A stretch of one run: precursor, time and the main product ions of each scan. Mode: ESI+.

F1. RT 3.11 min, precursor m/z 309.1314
• 309.1329 — 100
• 125.0957 — 31
• 79.0514 — 10
• 249.0991 — 9
• 253.1500 — 6
• 126.0587 — 6
• 184.0437 — 6
• 115.0744 — 5
• 165.1242 — 5
• 167.1040 — 5
• 144.1120 — 5
• 127.0806 — 5
• 202.1090 — 5
• 149.0957 — 4
• 247.1328 — 4
• 168.1063 — 4
• 99.1150 — 4
• 225.0470 — 4

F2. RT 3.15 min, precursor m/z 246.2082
• 184.1710 — 100
• 218.2116 — 42
• 115.0758 — 8
• 147.0394 — 8
• 185.1100 — 6
• 206.1366 — 5
• 229.2359 — 5
• 95.0845 — 5
• 231.9858 — 5

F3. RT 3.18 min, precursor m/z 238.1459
• 238.1456 — 100
• 178.1230 — 98
• 148.0781 — 20
• 136.1139 — 15
• 89.0614 — 6
• 119.0854 — 5

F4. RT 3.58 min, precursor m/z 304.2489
• 87.0435 — 100
• 304.2495 — 65
• 88.0490 — 13
• 81.0718 — 12
• 123.1193 — 11
• 151.0711 — 6
• 214.2076 — 5
• 97.0998 — 5
• 302.2586 — 5
• 150.0696 — 4
• 185.1170 — 4
• 163.0789 — 4

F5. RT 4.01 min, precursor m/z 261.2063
• 199.1706 — 100
• 200.1740 — 16
• 155.1446 — 11

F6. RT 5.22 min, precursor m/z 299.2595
• 141.1280 — 100
• 299.2606 — 90
• 253.2530 — 90
• 97.1015 — 42
• 281.2492 — 36
• 95.0854 — 35
• 81.0694 — 33
• 263.2382 — 31
• 245.2285 — 31
• 123.1170 — 28
• 83.0854 — 23
• 109.1017 — 21
• 111.1171 — 19
• 235.2431 — 17
• 107.0856 — 15
• 121.1014 — 12
• 133.1014 — 12
• 125.1336 — 12

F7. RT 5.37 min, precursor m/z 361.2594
• 227.2022 — 100
• 255.2344 — 36
• 228.2026 — 12
• 256.2319 — 8
• 95.0853 — 5
• 111.0822 — 5
• 181.1565 — 5

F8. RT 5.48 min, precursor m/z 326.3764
• 326.3754 — 100
• 81.0888 — 17
• 95.1057 — 15
• 309.3522 — 13
• 137.1636 — 13
• 121.1274 — 12
• 247.3003 — 11
• 83.1015 — 10
• 123.1416 — 9
• 308.3622 — 8
• 97.1217 — 8
• 109.1230 — 5
• 111.1471 — 5
• 125.1622 — 4
• 207.2594 — 4
• 149.1654 — 4
• 122.1308 — 4
• 129.1507 — 4

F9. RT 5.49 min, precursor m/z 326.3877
• 326.3869 — 100
• 95.1083 — 22
• 309.3574 — 19
• 81.0913 — 19
• 265.3184 — 13
• 308.3679 — 13
• 207.2634 — 12
• 123.1479 — 12
• 137.1677 — 7
• 83.1052 — 5
• 135.1494 — 5
• 107.1153 — 5
• 93.0939 — 5
• 267.2917 — 4
• 310.3586 — 4
• 95.0256 — 4
• 316.2164 — 4
• 125.1292 — 4

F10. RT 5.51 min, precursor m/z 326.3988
• 326.3970 — 100
• 83.1075 — 37
• 95.1114 — 31
• 309.3658 — 28
• 81.0905 — 26
• 151.1929 — 22
• 137.1702 — 21
• 308.3772 — 19
• 109.1313 — 18
• 135.1535 — 14
• 121.1350 — 13
• 265.3230 — 11
• 97.0895 — 10
• 87.0697 — 6
• 236.2099 — 6
• 111.1471 — 6
• 241.2211 — 6
• 254.3120 — 6

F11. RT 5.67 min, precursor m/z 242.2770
• 242.2783 — 100
• 119.0965 — 5
• 205.2178 — 5
• 181.1821 — 4
• 83.0938 — 4
• 96.9225 — 4
• 149.1445 — 4
• 97.0059 — 3
• 125.1463 — 3
• 240.0920 — 2

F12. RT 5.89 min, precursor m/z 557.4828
• 557.4828 — 100
• 319.2034 — 9
• 499.4673 — 3
• 311.3611 — 3
• 275.1696 — 2
• 320.2054 — 2
• 89.0798 — 1
• 315.3684 — 1
• 500.4695 — 1
• 133.1112 — 1
• 284.3257 — 1
• 513.4499 — 1
• 283.3225 — 1
• 312.3611 — 1
• 301.1917 — 1
• 177.1454 — 1

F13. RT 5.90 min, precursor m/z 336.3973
• 336.3973 — 100
• 224.2245 — 71
• 150.1562 — 12
• 195.1729 — 10
• 225.2291 — 9
• 152.1704 — 5
• 194.1638 — 4

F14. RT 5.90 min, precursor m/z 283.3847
• 95.1230 — 100
• 81.1050 — 98
• 89.1007 — 80
• 125.1469 — 76
• 142.1883 — 65
• 139.1684 — 59
• 281.8325 — 51
• 102.9618 — 33

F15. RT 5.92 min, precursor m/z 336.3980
• 336.3970 — 100
• 224.2245 — 76
• 150.1570 — 8
• 195.1723 — 7
• 225.2329 — 5
• 194.1651 — 4
• 109.1495 — 3
• 152.1720 — 3

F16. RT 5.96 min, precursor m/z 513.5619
• 513.5605 — 100
• 275.2283 — 7
• 133.1425 — 2
• 89.0988 — 2
• 231.1827 — 2
• 455.5309 — 1
• 177.1877 — 1
• 469.5176 — 1
• 146.1584 — 1
• 276.2350 — 1
• 147.1791 — 1
• 131.1268 — 1
• 155.1656 — 1
• 159.1846 — 1
• 456.5281 — 1

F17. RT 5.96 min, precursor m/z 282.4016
• 95.1236 — 100
• 139.1797 — 79
• 135.1791 — 74
• 125.1526 — 67
• 153.1927 — 65
• 114.1408 — 63
• 121.1505 — 62
• 128.1622 — 62
• 100.1209 — 60
• 109.1491 — 57
• 79.0873 — 53
• 81.1058 — 50
• 83.0884 — 48
• 114.8491 — 47
• 276.0236 — 42
• 93.1085 — 41
• 127.1663 — 41
• 181.2354 — 40

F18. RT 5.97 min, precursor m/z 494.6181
• 89.0975 — 100
• 133.1427 — 74
• 177.1895 — 44
• 477.5795 — 20
• 95.1241 — 14
• 239.2506 — 13
• 109.1483 — 12
• 90.0999 — 11
• 87.0801 — 11
• 107.1156 — 10
• 102.1109 — 9
• 80.0893 — 8
• 124.1346 — 8
• 155.1652 — 7
• 81.1015 — 7
• 478.5788 — 6
• 131.1279 — 5
• 283.2388 — 5

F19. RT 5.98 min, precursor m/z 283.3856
• 81.1055 — 100
• 83.1197 — 75
• 95.1247 — 69
• 86.0990 — 55
• 142.1838 — 50
• 128.1606 — 43
• 125.1501 — 42
• 79.0896 — 38
• 114.1387 — 35
• 109.1479 — 31
• 149.1961 — 29
• 100.1160 — 29
• 153.1934 — 25
• 115.1433 — 24
• 99.0856 — 24
• 127.1660 — 24
• 82.0981 — 22
• 111.1290 — 22

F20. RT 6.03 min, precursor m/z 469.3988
• 469.3978 — 100
• 311.3505 — 16
• 89.0748 — 5
• 133.1109 — 5
• 289.3427 — 2
• 95.1011 — 2
• 81.0834 — 2
• 312.3511 — 2
• 123.1394 — 2
• 177.1441 — 1
• 187.0933 — 1
• 151.1760 — 1
• 121.1214 — 1
• 155.1268 — 1
• 87.0587 — 1
• 111.1374 — 1
• 124.1066 — 1
• 83.0994 — 1

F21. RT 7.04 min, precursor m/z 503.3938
• 227.2009 — 100
• 171.1387 — 69
• 228.2046 — 15
• 311.2921 — 6
• 172.1443 — 6

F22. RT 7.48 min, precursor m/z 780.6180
• 780.6177 — 100
• 227.2012 — 38
• 228.2006 — 6
• 255.2319 — 5
• 311.2936 — 4
• 171.1392 — 3
• 283.2643 — 3
• 143.1056 — 2
• 199.1715 — 2
• 256.2358 — 2
• 95.0863 — 2

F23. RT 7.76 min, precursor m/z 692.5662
• 692.5665 — 100
• 227.1991 — 41
• 311.2937 — 13
• 228.2015 — 8
• 143.1059 — 5
• 199.1729 — 2
• 552.5211 — 2
• 312.2954 — 2
• 689.4656 — 2
• 117.0880 — 2
• 240.1719 — 2
• 283.2668 — 2
• 414.2915 — 2

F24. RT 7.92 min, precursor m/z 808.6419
• 171.1377 — 100
• 311.2939 — 86
• 808.6472 — 60
• 227.2003 — 21
• 312.2985 — 19
• 255.2312 — 18
• 172.1400 — 9
• 199.1682 — 5

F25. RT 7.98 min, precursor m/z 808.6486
• 808.6479 — 100
• 255.2307 — 18
• 227.1992 — 16
• 283.2637 — 5
• 171.1374 — 5
• 309.2754 — 4
• 199.1691 — 4
• 311.2941 — 3
• 228.2076 — 3
• 256.2335 — 2
• 352.1717 — 2
• 175.1343 — 2
• 804.5583 — 1
• 200.1745 — 1
• 371.3347 — 1
• 310.2803 — 1
• 135.1177 — 1
• 304.1569 — 1

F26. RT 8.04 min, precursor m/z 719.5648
• 227.2007 — 100
• 255.2318 — 95
• 228.2045 — 15
• 256.2352 — 15

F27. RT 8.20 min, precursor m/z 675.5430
• 227.2021 — 100
• 255.2337 — 96
• 256.2362 — 15
• 228.2050 — 14

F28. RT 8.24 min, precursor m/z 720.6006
• 720.5995 — 100
• 255.2327 — 25
• 227.2019 — 20
• 311.2943 — 4
• 199.1720 — 4
• 256.2326 — 3
• 228.2115 — 2
• 283.2610 — 2
• 421.3993 — 1
• 284.2656 — 1
• 133.0855 — 1
• 143.0857 — 1
• 309.2874 — 1
• 395.3939 — 1
• 675.5452 — 1
• 117.0900 — 1
• 121.1009 — 1

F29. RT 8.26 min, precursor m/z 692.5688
• 227.2018 — 100
• 255.2334 — 96
• 692.5693 — 34
• 256.2361 — 16
• 228.2038 — 11
• 283.2643 — 11
• 199.1701 — 10
• 414.3015 — 5

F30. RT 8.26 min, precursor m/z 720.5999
• 720.6008 — 100
• 227.2016 — 18
• 255.2338 — 17
• 309.2810 — 8
• 395.3920 — 7
• 199.1678 — 6
• 228.2036 — 5
• 414.3054 — 2
• 283.2598 — 2
• 123.1198 — 2
• 117.0931 — 2
• 304.1898 — 2
• 305.2406 — 2
• 164.1529 — 2
• 256.2412 — 1
• 200.1759 — 1
• 718.4949 — 1
• 257.2368 — 1

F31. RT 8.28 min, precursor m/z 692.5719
• 227.2022 — 100
• 255.2332 — 86
• 283.2657 — 45
• 199.1699 — 44
• 692.5690 — 27
• 256.2357 — 16
• 311.2957 — 15
• 228.2043 — 15
• 171.1367 — 13
• 674.6445 — 7
• 284.2637 — 6
• 292.3065 — 6
• 414.2978 — 5
• 200.1724 — 5
• 657.6460 — 4
• 197.1158 — 4

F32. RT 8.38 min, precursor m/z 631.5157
• 255.2330 — 100
• 227.2019 — 98
• 256.2367 — 17
• 228.2050 — 14
• 283.2648 — 5

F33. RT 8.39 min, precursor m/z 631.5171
• 255.2331 — 100
• 227.2019 — 93
• 256.2368 — 18
• 228.2049 — 13
• 199.1704 — 5

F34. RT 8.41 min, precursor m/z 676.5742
• 676.5754 — 100
• 255.2325 — 33
• 227.2023 — 23
• 309.2766 — 19
• 311.2939 — 17
• 396.3932 — 15
• 395.3839 — 15
• 199.1721 — 12
• 310.2823 — 10
• 256.2344 — 9
• 109.0996 — 8
• 177.1087 — 7
• 233.1766 — 7
• 283.2634 — 7
• 635.7382 — 5
• 226.1722 — 5
• 195.1472 — 5
• 228.2055 — 5

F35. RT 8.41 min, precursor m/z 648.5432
• 255.2334 — 100
• 227.2024 — 92
• 256.2356 — 17
• 228.2020 — 16
• 648.5421 — 14
• 283.2649 — 12
• 199.1704 — 10
• 632.6393 — 8
• 264.2659 — 5
• 284.2856 — 5
• 425.2938 — 4

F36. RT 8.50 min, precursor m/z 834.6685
• 227.2023 — 100
• 309.2808 — 88
• 834.6688 — 47
• 310.2831 — 16
• 832.7296 — 13
• 228.2054 — 10
• 283.2659 — 5
• 311.2942 — 5

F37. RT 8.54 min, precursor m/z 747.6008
• 255.2332 — 100
• 227.2015 — 96
• 283.2646 — 92
• 256.2365 — 16
• 284.2682 — 15
• 228.2055 — 14

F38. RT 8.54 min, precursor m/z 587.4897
• 255.2333 — 100
• 227.2020 — 96
• 228.2041 — 14
• 256.2374 — 13
• 283.2629 — 6

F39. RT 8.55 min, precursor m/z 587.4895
• 227.2019 — 100
• 255.2331 — 96
• 256.2366 — 17
• 228.2043 — 13
• 283.2639 — 5
• 199.1688 — 4

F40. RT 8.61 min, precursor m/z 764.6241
• 283.2646 — 100
• 227.2016 — 95
• 764.6259 — 42
• 255.2327 — 33
• 311.2959 — 19
• 199.1699 — 18
• 284.2676 — 16
• 228.2054 — 11
• 256.2364 — 4

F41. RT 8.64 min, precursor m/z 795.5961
• 795.5967 — 100
• 793.6550 — 23
• 227.2031 — 5
• 310.2839 — 4
• 792.6618 — 3
• 228.2043 — 2
• 309.2798 — 2
• 791.6475 — 1
• 311.2946 — 1
• 595.4315 — 1
• 513.3398 — 1

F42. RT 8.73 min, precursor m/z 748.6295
• 748.6328 — 100
• 227.2011 — 42
• 309.2791 — 32
• 283.2640 — 17
• 746.6190 — 12
• 255.2348 — 7
• 310.2815 — 6
• 228.2044 — 5
• 311.2976 — 4
• 256.2363 — 3
• 284.2664 — 2

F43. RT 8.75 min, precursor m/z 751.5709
• 751.5704 — 100
• 748.6318 — 12
• 749.6375 — 5
• 227.2006 — 4
• 283.2651 — 2
• 310.2828 — 1
• 255.2325 — 1
• 309.2806 — 1
• 228.2022 — 1
• 311.2964 — 1
• 284.2662 — 1
• 749.5510 — 1
• 748.5588 — 1

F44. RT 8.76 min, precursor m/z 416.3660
• 151.0756 — 100
• 416.3661 — 90
• 191.1067 — 28
• 152.0820 — 16
• 150.0675 — 12
• 177.0904 — 10
• 123.0796 — 8
• 205.1223 — 7

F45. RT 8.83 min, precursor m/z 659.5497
• 283.2645 — 100
• 227.2013 — 88
• 255.2333 — 78
• 256.2367 — 15
• 284.2671 — 15
• 228.2060 — 13
• 311.2964 — 7

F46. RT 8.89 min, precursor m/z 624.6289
• 606.6190 — 100
• 284.2970 — 55
• 624.6281 — 55
• 607.6194 — 47
• 340.3597 — 32
• 266.2858 — 23
• 81.0687 — 15
• 254.2868 — 11
• 302.3081 — 10
• 285.3004 — 8
• 588.6056 — 8
• 95.0877 — 7
• 283.2639 — 7
• 608.6243 — 7
• 83.0832 — 6
• 589.6033 — 6
• 341.3582 — 5
• 255.2296 — 4

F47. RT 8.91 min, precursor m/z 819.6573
• 255.2328 — 100
• 283.2642 — 92
• 227.2014 — 57
• 311.2949 — 54
• 284.2677 — 17
• 256.2370 — 15
• 312.2982 — 11
• 228.2050 — 9

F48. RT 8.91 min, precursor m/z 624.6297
• 606.6155 — 100
• 624.6302 — 71
• 284.2971 — 51
• 607.6229 — 49
• 266.2862 — 29
• 340.3585 — 24
• 285.2999 — 16
• 302.3033 — 15
• 267.2876 — 11
• 608.6193 — 10
• 303.3077 — 7
• 341.3596 — 7
• 255.2352 — 7
• 254.2836 — 7
• 588.6165 — 6
• 109.1028 — 6
• 85.1006 — 6
• 95.0869 — 5

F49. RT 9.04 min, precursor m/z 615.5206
• 227.2020 — 100
• 283.2644 — 98
• 255.2327 — 61
• 264.2711 — 14
• 284.2657 — 14
• 228.2025 — 12
• 256.2376 — 12
• 199.1723 — 7

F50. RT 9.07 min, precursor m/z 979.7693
• 283.2635 — 100
• 284.2685 — 18
• 255.2329 — 11
• 311.2944 — 10

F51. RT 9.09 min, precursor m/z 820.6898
• 820.6860 — 100
• 255.2319 — 35
• 309.2791 — 24
• 227.2022 — 17
• 818.6708 — 17
• 311.2984 — 11
• 256.2354 — 8
• 283.2655 — 6
• 310.2818 — 6
• 817.6450 — 6
• 312.2991 — 3
• 117.0949 — 3
• 95.0873 — 2
• 257.2335 — 2
• 153.1562 — 2
• 91.0478 — 2
• 779.6240 — 2
• 817.5606 — 2

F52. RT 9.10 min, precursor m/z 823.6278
• 823.6276 — 100
• 820.6869 — 23
• 821.6944 — 12
• 309.2819 — 4
• 227.2000 — 4
• 255.2297 — 3
• 311.2943 — 2
• 283.2681 — 2
• 256.2368 — 2
• 820.6039 — 1
• 228.2091 — 1
• 804.8780 — 1
• 821.5193 — 1
• 284.2673 — 1
• 310.2868 — 1
• 200.1722 — 1
• 808.6196 — 1
• 126.0839 — 1

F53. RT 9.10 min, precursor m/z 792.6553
• 227.2013 — 100
• 311.2947 — 81
• 792.6476 — 55
• 283.2640 — 30
• 255.2308 — 29
• 312.2961 — 15
• 228.2056 — 14
• 284.2719 — 5

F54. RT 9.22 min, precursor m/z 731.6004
• 283.2649 — 100
• 311.2948 — 97
• 227.1998 — 87
• 255.2324 — 85
• 284.2675 — 18
• 312.2986 — 17
• 228.2032 — 16
• 256.2341 — 13

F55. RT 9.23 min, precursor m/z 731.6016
• 227.2025 — 100
• 311.2961 — 92
• 283.2643 — 71
• 255.2322 — 60
• 312.2987 — 22
• 228.2075 — 18
• 284.2668 — 16
• 256.2334 — 13

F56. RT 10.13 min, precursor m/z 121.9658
• 121.9675 — 100

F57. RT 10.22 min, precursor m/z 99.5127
• 97.0102 — 100
• 88.0043 — 51
• 96.0092 — 17
• 98.0081 — 13
• 97.0986 — 12
• 90.9488 — 11
• 91.9650 — 10
• 74.9398 — 9

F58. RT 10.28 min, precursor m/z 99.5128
• 96.0092 — 100
• 87.0039 — 89
• 97.0092 — 80
• 88.0077 — 11
• 90.9446 — 10
• 78.0052 — 9
• 79.0213 — 7
• 98.0078 — 7
• 96.0766 — 6
• 88.9507 — 5
• 97.0400 — 5
• 88.0243 — 4
• 89.0026 — 4

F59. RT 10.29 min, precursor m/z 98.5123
• 96.0106 — 100
• 87.0047 — 70
• 90.9507 — 19
• 86.0062 — 17
• 97.0117 — 14
• 87.0490 — 13
• 88.0105 — 10
• 76.9314 — 8

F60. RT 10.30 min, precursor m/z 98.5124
• 96.0101 — 100
• 87.0046 — 73
• 95.0137 — 27
• 97.0087 — 15
• 90.9476 — 7

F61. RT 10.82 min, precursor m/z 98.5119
• 87.0040 — 100
• 96.0090 — 42
• 86.0044 — 14

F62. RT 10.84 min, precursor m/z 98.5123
• 87.0042 — 100
• 96.0097 — 69
• 86.0072 — 17
• 95.9895 — 5

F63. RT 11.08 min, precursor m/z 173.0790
• 173.0800 — 100
• 148.9766 — 91
• 150.0131 — 45
• 113.9630 — 29
• 153.9597 — 25
• 160.9938 — 22
• 131.9736 — 21
• 125.9611 — 20
• 89.9393 — 20
• 126.9996 — 16
• 84.9620 — 15
• 132.0033 — 15
• 144.9413 — 15
• 102.9530 — 13
• 112.9426 — 13
• 167.9492 — 12
• 90.9043 — 11
• 97.9664 — 11

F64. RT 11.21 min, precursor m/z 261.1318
• 261.1334 — 100
• 259.1116 — 24
• 253.8899 — 15
• 208.0220 — 13
• 175.9919 — 13
• 218.9810 — 11
• 185.0925 — 11
• 208.8880 — 10
• 244.1711 — 10
• 150.9708 — 9
• 222.9290 — 8

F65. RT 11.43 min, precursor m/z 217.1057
• 217.1044 — 100
• 151.9386 — 10
• 211.0295 — 9
• 97.1007 — 9
• 133.9228 — 8
• 92.8994 — 6
• 162.9778 — 6
• 174.9559 — 5

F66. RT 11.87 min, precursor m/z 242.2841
• 242.2834 — 100
• 85.1003 — 35

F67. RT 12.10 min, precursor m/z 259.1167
• 259.1132 — 100
• 207.8824 — 18
• 230.2478 — 17
• 98.1056 — 16
• 243.9018 — 16
• 257.2973 — 13
• 240.2626 — 12

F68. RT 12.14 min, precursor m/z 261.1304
• 261.1289 — 100
• 259.1114 — 14
• 177.0857 — 11
• 200.2068 — 10
• 227.9005 — 7

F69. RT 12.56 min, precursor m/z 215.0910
• 215.0872 — 100
• 127.1159 — 11
• 97.0641 — 10
• 210.9405 — 9
• 168.9278 — 8
• 208.8871 — 5

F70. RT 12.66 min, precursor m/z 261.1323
• 261.1335 — 100
• 249.9100 — 32
• 184.9996 — 11
• 189.8637 — 10
• 241.8814 — 10
• 226.8925 — 9
• 238.8860 — 8
• 218.9560 — 8
• 190.9496 — 6
• 259.1197 — 5
• 213.8947 — 3

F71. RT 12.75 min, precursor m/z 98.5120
• 96.0092 — 100
• 87.0033 — 74
• 97.0082 — 65
• 86.0092 — 14
• 78.9976 — 14
• 96.9438 — 14
• 95.0691 — 13
• 77.0115 — 12
• 87.0476 — 12
• 88.0065 — 11
• 95.0102 — 10
• 85.9942 — 8

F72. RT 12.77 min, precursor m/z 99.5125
• 96.0095 — 100
• 97.0090 — 71
• 87.0041 — 66
• 88.0036 — 22
• 74.9376 — 6
• 89.0078 — 6
• 79.0008 — 5
• 97.1133 — 4

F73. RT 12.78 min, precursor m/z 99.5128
• 97.0093 — 100
• 96.0095 — 67
• 87.0039 — 55
• 88.0038 — 38
• 89.0026 — 13
• 92.9479 — 7
• 77.9977 — 7

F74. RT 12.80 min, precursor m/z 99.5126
• 97.0098 — 100
• 96.0094 — 43
• 98.0085 — 24
• 88.0027 — 17
• 87.0031 — 10
• 90.0220 — 10
• 89.0013 — 9
• 90.9449 — 5

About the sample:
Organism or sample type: Homo sapiens
Instrument: maXis
Sample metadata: method: maXis QTOF LC-MS
Dataset: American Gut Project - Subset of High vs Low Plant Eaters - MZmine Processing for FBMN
